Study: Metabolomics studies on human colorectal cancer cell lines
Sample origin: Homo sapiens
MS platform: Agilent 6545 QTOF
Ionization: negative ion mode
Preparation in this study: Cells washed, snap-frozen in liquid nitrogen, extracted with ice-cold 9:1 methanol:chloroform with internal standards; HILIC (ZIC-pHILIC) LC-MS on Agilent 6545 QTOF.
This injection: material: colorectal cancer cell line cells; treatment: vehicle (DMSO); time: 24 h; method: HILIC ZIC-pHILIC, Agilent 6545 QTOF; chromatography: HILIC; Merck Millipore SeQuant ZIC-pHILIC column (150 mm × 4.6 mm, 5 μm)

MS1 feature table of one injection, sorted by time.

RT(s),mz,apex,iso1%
231,335.185,3.1e3,-
231,368.316,2.1e3,-
231,313.195,4.5e3,-
231,89.037,2.4e3,-
232,245.139,4.1e3,-
232,326.190,3.9e3,-
232,370.353,3.3e3,-
232,291.159,3.1e3,-
232,856.593,2.7e3,-
232,782.573,2.2e3,-
233,265.168,2.7e3,-
233,253.163,2.2e3,-
233,330.979,5.5e3,-
233,330.193,3.2e3,-
233,78.960,2.5e3,-
233,343.171,2.2e3,-
234,544.966,8.6e3,-
234,270.206,4.5e3,-
234,256.191,4.4e3,-
234,544.988,4.2e3,-
234,203.128,4.2e3,-
234,479.295,3.8e3,-
235,345.190,7.0e3,-
235,597.327,2.4e3,-
235,875.555,2.3e3,-
235,712.510,2.0e3,-
235,313.166,8.1e3,-
235,329.211,4.9e3,-
235,860.590,4.4e3,-
235,315.196,4.0e3,-
235,272.205,3.8e3,-
235,299.147,2.1e3,-
236,315.174,7.8e3,-
236,226.181,3.4e3,-
236,345.213,3.0e3,-
236,202.090,3.0e3,-
236,351.179,2.9e3,-
236,584.382,2.2e3,-
237,327.253,3.1e3,-
237,319.189,2.3e3,-
237,272.186,7.3e3,-
237,297.152,5.8e3,-
237,394.997,4.5e3,-
237,307.161,2.4e3,-
237,273.131,2.0e3,-
238,861.658,3.2e3,-
238,235.007,2.9e3,-
238,143.107,2.7e3,-
238,409.234,2.5e3,-
238,286.201,2.5e3,-
238,287.147,2.0e3,-
239,840.541,6.5e3,-
239,418.097,4.3e3,-
239,808.594,3.4e3,-
239,554.311,2.6e3,-
239,739.513,2.5e3,-
239,831.498,2.1e3,-
240,494.969,8.2e3,-
240,173.118,4.0e3,-
240,339.924,3.8e3,-
240,582.368,3.7e3,-
240,269.160,3.3e3,-
240,794.979,2.3e3,-
240,173.134,2.1e3,-
241,297.170,4.0e3,-
241,464.313,3.7e3,-
241,301.179,3.2e3,-
241,368.315,2.0e3,-
241,120.053,4.1e3,-
241,500.302,2.7e3,-
242,500.277,4.2e3,-
242,862.655,3.2e3,-
242,583.343,2.8e3,-
242,481.313,2.8e3,-
242,337.164,2.8e3,-
242,87.009,2.6e3,-
243,494.993,4.3e3,-
243,359.204,3.1e3,-
243,236.123,2.6e3,-
243,556.325,9.8e3,-
243,199.097,4.8e3,-
243,331.000,2.9e3,-
243,199.114,2.8e3,-
243,302.196,2.4e3,-
244,584.356,5.1e3,-
244,239.158,5.0e3,-
244,436.282,4.5e3,-
244,444.995,4.4e3,-
245,872.629,3.9e3,-
245,244.181,3.0e3,-
245,365.159,2.3e3,-
245,773.568,2.2e3,-
245,480.968,2.2e3,-
246,478.316,5.1e3,42
246,872.594,4.6e3,-
246,331.197,3.1e3,-
246,805.579,3.1e3,-
247,331.176,4.5e3,-
247,616.497,3.0e3,-
247,473.305,3.7e3,-
